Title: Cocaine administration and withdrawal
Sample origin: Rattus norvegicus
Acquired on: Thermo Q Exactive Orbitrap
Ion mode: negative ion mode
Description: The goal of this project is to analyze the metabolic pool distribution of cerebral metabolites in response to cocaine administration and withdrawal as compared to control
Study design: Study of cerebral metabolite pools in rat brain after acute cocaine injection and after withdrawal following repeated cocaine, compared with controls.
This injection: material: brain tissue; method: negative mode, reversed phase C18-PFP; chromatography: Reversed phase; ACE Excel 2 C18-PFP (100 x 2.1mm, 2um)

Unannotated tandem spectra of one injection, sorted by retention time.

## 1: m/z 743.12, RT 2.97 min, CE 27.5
    654.12/8
    652.96/100
    582.15/7
    581.00/35
    563.18/18
    491.07/4
    419.11/2
    360.18/4
    312.11/2
    291.98/4
    269.97/4

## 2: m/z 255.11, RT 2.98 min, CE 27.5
    255.03/10
    241.07/14
    239.99/100
    212.99/3
    212.09/27
    211.06/3

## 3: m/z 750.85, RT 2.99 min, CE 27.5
    375.15/100
    255.05/39

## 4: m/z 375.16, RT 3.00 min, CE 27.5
    256.09/2
    255.04/100
    241.11/5

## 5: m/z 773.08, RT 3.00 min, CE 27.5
    754.41/3
    753.40/8
    713.15/3
    655.34/5
    653.10/100
    622.51/3
    600.28/3
    593.10/3
    543.28/5
    542.39/2
    535.29/4
    533.12/14
    529.37/3
    494.33/2
    457.07/11
    397.23/20

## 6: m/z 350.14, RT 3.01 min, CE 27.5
    306.12/100

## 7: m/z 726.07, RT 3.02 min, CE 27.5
    694.39/2
    682.02/2
    615.32/5
    604.40/2
    593.82/4
    471.18/5
    375.23/12
    374.12/5
    350.05/100
    349.14/3
    306.21/68
    279.17/3
    278.28/3
    263.16/8
    255.13/7
    251.14/5
    234.96/3

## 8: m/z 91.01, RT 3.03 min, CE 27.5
    90.90/100
    88.99/3
    70.87/8
    59.03/7

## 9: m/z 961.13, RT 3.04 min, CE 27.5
    945.04/17
    944.33/41
    943.49/46
    942.57/18
    938.34/15
    937.10/18
    935.78/39
    935.02/59
    929.07/18
    927.98/37
    926.31/13
    920.16/33
    919.00/100
    841.01/11
    823.50/12
    814.60/29
    774.65/13
    766.19/34

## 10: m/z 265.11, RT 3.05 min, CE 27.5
    237.04/3
    223.13/4
    206.00/12
    195.00/11
    193.98/100
    152.02/4

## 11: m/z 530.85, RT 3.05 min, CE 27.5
    265.12/100

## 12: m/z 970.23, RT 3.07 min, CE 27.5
    961.01/3
    953.06/30
    952.20/100
    917.35/2
    786.50/19
    785.90/19
    777.48/5
    776.87/6
    746.69/2
    745.89/5
    738.01/4
    737.17/22
    349.22/5

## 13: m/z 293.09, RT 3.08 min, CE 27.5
    250.08/6
    249.24/100

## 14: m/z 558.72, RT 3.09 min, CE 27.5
    541.20/2
    540.10/2
    514.15/2
    428.21/3
    293.15/100
    249.15/3

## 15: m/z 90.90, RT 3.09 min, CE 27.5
    90.93/100
    89.00/5
    71.00/6
    59.02/4

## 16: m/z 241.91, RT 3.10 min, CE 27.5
    225.08/100

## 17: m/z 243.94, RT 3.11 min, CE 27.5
    226.91/100
    225.93/10

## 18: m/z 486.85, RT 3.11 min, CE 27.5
    243.95/89
    243.05/12
    241.95/100
    227.06/6
    225.02/6

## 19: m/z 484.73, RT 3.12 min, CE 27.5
    242.07/100
    225.00/5

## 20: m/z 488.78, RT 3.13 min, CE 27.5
    265.05/4
    244.94/44
    243.97/100
    242.93/38
    241.97/45
    226.92/6

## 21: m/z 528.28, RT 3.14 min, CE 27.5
    510.92/4
    509.97/5
    508.86/11
    390.09/3
    367.19/14
    366.13/100
    358.32/4
    335.17/5
    334.14/25
    301.13/2
    300.17/9

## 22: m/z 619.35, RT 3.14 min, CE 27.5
    602.49/6
    600.84/4
    576.51/25
    575.43/100
    503.80/2
    456.03/4
    409.33/14
    376.16/2
    375.11/7
    365.28/2
    310.24/4
    264.11/3
    227.20/2
    226.15/22
    212.13/2
    211.08/18
    209.20/2
    208.15/17

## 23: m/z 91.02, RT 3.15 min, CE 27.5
    90.97/100
    88.95/3
    70.88/6
    58.96/5

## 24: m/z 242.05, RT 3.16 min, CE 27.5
    225.88/10
    224.88/100
    223.04/2

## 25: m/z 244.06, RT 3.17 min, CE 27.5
    227.94/9
    226.96/100
    226.27/16
    225.29/4
    200.94/2
    200.07/4
    199.02/3

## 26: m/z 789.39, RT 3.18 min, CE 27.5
    776.00/100
    774.25/34
    773.43/19
    772.00/39
    771.12/63
    770.05/29
    759.21/19
    757.49/22
    749.19/34
    745.86/64
    744.06/20
    708.78/34
    677.30/48
    669.21/19
    654.65/20
    638.11/36
    436.36/19
    434.12/78

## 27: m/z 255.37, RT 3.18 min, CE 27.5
    255.12/36
    240.23/14
    239.27/5
    237.86/8
    236.91/48
    230.95/4
    226.62/9
    225.96/20
    224.18/4
    222.15/7
    212.12/19
    211.14/100
    210.25/9
    200.22/4
    161.92/4
    146.02/3
    113.15/4
    78.68/5

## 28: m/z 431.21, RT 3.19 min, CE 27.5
    413.12/8
    412.11/4
    389.33/2
    388.18/4
    387.07/6
    352.13/31
    351.20/100
    350.50/15
    349.14/49
    320.17/14
    319.12/71
    317.20/3
    305.28/14
    301.23/2
    287.23/6
    275.24/13
    273.07/2
    222.09/3

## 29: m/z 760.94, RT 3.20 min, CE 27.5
    750.78/55
    748.17/59
    746.87/28
    745.18/88
    743.11/77
    741.81/100
    739.68/47
    720.78/45
    718.21/28
    716.21/23
    711.74/100
    650.58/44
    649.28/51
    634.00/23
    629.03/58
    586.31/26
    536.68/21
    517.38/35

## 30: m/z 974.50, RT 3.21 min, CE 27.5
    960.24/11
    959.43/11
    957.17/3
    953.51/24
    952.68/100
    951.32/5
    944.54/4
    943.62/11
    938.67/3
    937.66/19
    931.64/8
    931.00/10
    930.38/12
    929.34/2
    915.59/5
    887.58/2
    886.78/2
    863.33/2

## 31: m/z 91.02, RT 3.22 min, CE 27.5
    90.99/100
    88.85/3
    70.94/5
    58.93/6

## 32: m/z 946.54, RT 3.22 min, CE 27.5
    934.81/2
    929.55/15
    928.49/33
    924.27/4
    923.17/2
    917.53/49
    916.45/100
    915.17/5
    913.93/4
    899.36/4
    898.41/8
    887.29/2
    829.48/4
    483.33/4
    482.29/24

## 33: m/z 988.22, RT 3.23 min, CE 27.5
    978.78/2
    973.06/7
    972.24/19
    971.24/4
    969.00/3
    965.59/6
    957.49/4
    944.51/3
    943.63/3
    939.35/3
    928.89/2
    878.25/7
    877.24/100
    876.19/14
    868.87/3
    868.09/6
    766.54/14
    765.60/19

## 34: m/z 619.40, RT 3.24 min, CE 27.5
    602.28/5
    601.24/17
    600.22/4
    588.02/3
    586.44/4
    576.47/26
    575.45/100
    573.99/4
    559.31/5
    527.03/3
    475.18/3
    409.41/8
    374.28/3
    365.33/10
    227.20/4
    226.22/23
    211.14/14
    208.14/9

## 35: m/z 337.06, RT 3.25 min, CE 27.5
    294.10/9
    293.11/100

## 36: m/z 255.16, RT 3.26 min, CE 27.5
    255.22/100
    236.94/88
    235.82/24
    234.03/13
    232.13/18
    227.01/35
    222.12/68
    219.18/10
    212.19/22
    211.27/94
    210.11/11
    192.18/79
    183.76/19
    180.94/13
    132.96/10
    130.71/12
    87.09/15
    73.93/13

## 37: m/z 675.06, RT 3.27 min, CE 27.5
    338.09/13
    337.04/100
    294.10/3
    293.15/38
    292.19/3
    278.10/3
    277.05/9

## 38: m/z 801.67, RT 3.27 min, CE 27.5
    691.00/18
    690.11/100

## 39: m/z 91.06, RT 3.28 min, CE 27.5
    90.93/100
    88.91/2
    70.96/8
    58.98/5

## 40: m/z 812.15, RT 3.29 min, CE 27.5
    795.18/2
    793.41/3
    788.39/3
    751.14/2
    701.90/12
    701.06/100
    679.85/7
    679.10/27

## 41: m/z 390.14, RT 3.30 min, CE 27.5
    373.18/11
    372.04/100
    347.17/9
    346.19/15
    345.18/6
    330.19/3
    329.34/9
    328.29/3
    311.22/2
    304.37/2
    303.13/14
    249.09/5
    229.24/4

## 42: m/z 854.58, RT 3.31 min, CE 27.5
    844.62/100
    837.00/95
    831.59/59
    825.10/82
    822.18/71
    819.06/90
    812.28/48
    810.20/59
    809.22/77
    795.56/51
    767.33/88
    762.59/61
    747.52/96
    744.47/75
    743.84/51
    741.75/100
    715.62/55
    411.11/48

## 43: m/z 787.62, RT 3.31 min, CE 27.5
    777.41/2
    775.77/100
    769.69/18
    743.73/21
    742.99/21
    738.10/2
    736.91/3
    694.97/6

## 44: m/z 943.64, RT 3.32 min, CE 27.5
    933.98/86
    926.69/24
    925.67/73
    924.94/96
    919.88/56
    912.08/24
    899.46/22
    898.48/22
    854.72/26
    852.81/24
    838.33/25
    829.30/97
    750.37/23
    667.51/34
    638.15/22
    637.18/98
    540.32/48
    539.30/100

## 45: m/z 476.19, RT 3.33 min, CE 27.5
    460.09/2
    458.17/2
    457.49/2
    282.04/5
    281.12/100
    253.19/3
    193.96/4

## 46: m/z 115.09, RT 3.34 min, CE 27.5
    114.95/100
    96.88/1
    70.98/3

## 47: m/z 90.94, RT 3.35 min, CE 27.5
    90.98/100
    88.90/2
    70.95/6
    58.95/5

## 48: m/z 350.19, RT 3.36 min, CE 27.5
    332.30/3
    331.20/2
    263.01/100
    245.12/20
    211.12/11

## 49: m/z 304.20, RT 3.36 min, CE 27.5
    285.99/3
    261.17/5
    260.07/100
    226.10/5
    184.15/3
    173.12/3
    99.02/4

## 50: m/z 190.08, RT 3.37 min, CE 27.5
    190.03/33
    176.10/2
    174.93/14
    148.04/8
    146.97/100

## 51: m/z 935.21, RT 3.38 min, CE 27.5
    926.73/11
    925.91/25
    918.18/16
    917.26/45
    904.46/6
    858.09/8
    848.43/4
    639.34/5
    638.25/33
    637.21/100
    621.36/4
    620.15/14
    619.25/48
    558.15/4
    557.40/11
    540.25/22
    539.32/79
    385.13/4

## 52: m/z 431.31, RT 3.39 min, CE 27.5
    413.27/13
    412.26/12
    355.23/18
    352.13/22
    351.23/82
    350.27/20
    349.12/100
    334.23/6
    320.22/12
    319.11/82
    317.24/10
    306.23/10
    305.18/48
    276.15/6
    275.22/22
    274.12/6
    273.19/25
    241.12/12

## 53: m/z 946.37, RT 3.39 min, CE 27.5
    936.91/6
    929.17/6
    923.30/8
    880.96/5
    869.59/5
    866.46/6
    834.71/7
    833.73/13
    829.38/5
    677.26/11
    661.30/8
    660.28/41
    659.24/100
    658.57/8
    641.33/5
    562.31/12
    561.32/40
    539.35/14

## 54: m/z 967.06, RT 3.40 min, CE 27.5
    957.55/48
    956.86/45
    949.23/34
    948.03/86
    944.12/28
    936.61/23
    935.80/29
    890.36/42
    888.71/44
    866.49/28
    703.22/29
    701.27/56
    700.21/33
    699.12/100
    637.26/45
    619.19/29
    601.19/24
    539.40/67

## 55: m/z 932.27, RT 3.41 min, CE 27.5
    923.16/19
    921.64/6
    915.14/34
    914.18/100
    912.88/4
    908.81/3
    886.36/3
    859.13/4
    851.21/6
    850.24/10
    841.23/6
    821.51/16
    820.56/61
    811.58/3
    810.23/5
    775.71/6
    740.69/7
    739.73/20

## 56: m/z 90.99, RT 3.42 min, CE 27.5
    90.88/100
    88.99/2
    71.00/9
    58.91/4

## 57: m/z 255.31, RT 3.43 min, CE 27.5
    255.16/12
    238.13/27
    237.06/100
    236.11/10
    228.00/3
    224.85/5
    216.10/4
    212.07/2
    211.21/16
    209.72/2
    198.31/2
    196.07/3
    194.11/13
    193.14/97
    154.05/11
    99.18/4
    84.98/2

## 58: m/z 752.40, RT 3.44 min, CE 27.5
    743.75/3
    741.37/6
    736.99/12
    732.13/3
    695.22/2
    641.57/100

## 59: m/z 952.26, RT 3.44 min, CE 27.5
    937.64/36
    936.85/50
    934.57/8
    933.92/4
    929.62/6
    928.94/21
    928.22/100
    922.90/13
    922.11/83
    919.28/6
    913.96/6
    913.15/24
    907.16/22
    898.10/6
    892.70/3
    879.38/3
    844.96/4
    730.39/7

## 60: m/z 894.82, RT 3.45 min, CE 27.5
    880.07/100
    877.16/10
    871.08/95
    865.02/99
    862.55/3
    861.82/5
    856.16/28
    850.14/31
    847.10/3
    841.09/6
    834.93/2
    787.43/2
    783.73/4
    782.99/3

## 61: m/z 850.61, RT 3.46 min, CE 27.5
    740.40/8
    739.60/100

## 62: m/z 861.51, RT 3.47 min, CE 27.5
    751.46/10
    750.64/100
    729.45/6
    728.54/24

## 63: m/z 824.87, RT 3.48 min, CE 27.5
    815.36/4
    812.77/5
    811.63/21
    808.66/6
    803.58/2
    770.29/5
    769.45/21
    765.99/4
    765.09/100
    760.76/18
    744.34/2
    726.26/7
    718.11/3
    717.04/20
    715.04/4
    713.66/6
    708.40/2
    707.61/4

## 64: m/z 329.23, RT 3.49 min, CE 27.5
    312.23/6
    311.20/33
    285.26/4
    272.15/15
    271.17/100
    254.17/3
    253.14/6

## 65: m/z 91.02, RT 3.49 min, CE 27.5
    90.96/100
    88.86/6
    70.95/8
    59.07/5

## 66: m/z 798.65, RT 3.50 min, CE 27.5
    785.40/14
    783.73/9
    782.85/11
    779.69/7
    776.21/6
    775.47/8
    765.23/100
    761.42/14
    760.59/5
    743.50/20
    739.25/15
    734.74/11
    710.34/6
    709.69/12
    708.55/9
    699.27/6
    680.78/5
    680.11/4

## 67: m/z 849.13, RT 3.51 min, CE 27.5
    839.76/3
    834.04/6
    833.32/4
    831.44/3
    830.38/3
    827.71/8
    826.72/11
    824.54/6
    818.45/7
    817.48/10
    816.05/100
    811.71/8
    810.98/3
    794.19/14
    789.62/12
    783.16/3
    775.48/2
    760.93/17

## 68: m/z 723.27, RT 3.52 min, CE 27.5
    712.14/7
    711.01/2
    709.59/3
    707.82/100
    703.52/17
    696.71/7
    689.07/5
    667.07/3

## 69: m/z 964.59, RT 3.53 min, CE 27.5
    953.02/10
    952.39/12
    950.13/57
    949.49/23
    946.51/5
    944.22/72
    943.62/100
    939.08/3
    938.06/18
    926.16/2
    717.20/8

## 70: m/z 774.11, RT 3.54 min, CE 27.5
    762.83/9
    760.94/2
    760.16/3
    758.66/100
    758.05/5
    754.89/4
    754.10/15
    725.95/5
    717.17/4

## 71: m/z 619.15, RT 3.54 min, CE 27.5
    609.99/11
    608.21/3
    606.78/100
    606.18/4
    603.86/7
    603.16/15
    484.41/2
    483.59/9
    477.75/2
    467.73/2

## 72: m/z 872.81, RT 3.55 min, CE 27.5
    862.28/4
    861.60/10
    860.83/100
    858.08/4
    857.04/7
    855.63/22
    854.95/32
    854.15/12
    850.16/3
    847.84/8
    842.19/8
    828.52/74
    815.43/5
    786.27/5
    780.77/3
    779.95/11
    774.41/4
    761.02/3

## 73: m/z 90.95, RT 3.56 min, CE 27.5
    90.96/100
    88.96/5
    70.94/8
    59.01/6

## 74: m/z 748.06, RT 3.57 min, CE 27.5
    737.51/7
    736.79/25
    732.75/58
    732.14/53
    722.47/4
    717.69/5
    716.64/6
    714.53/100
    711.49/5
    710.49/15
    709.69/11
    708.49/11
    703.53/88
    699.06/9
    692.69/14
    689.07/24
    667.21/7
    516.76/6
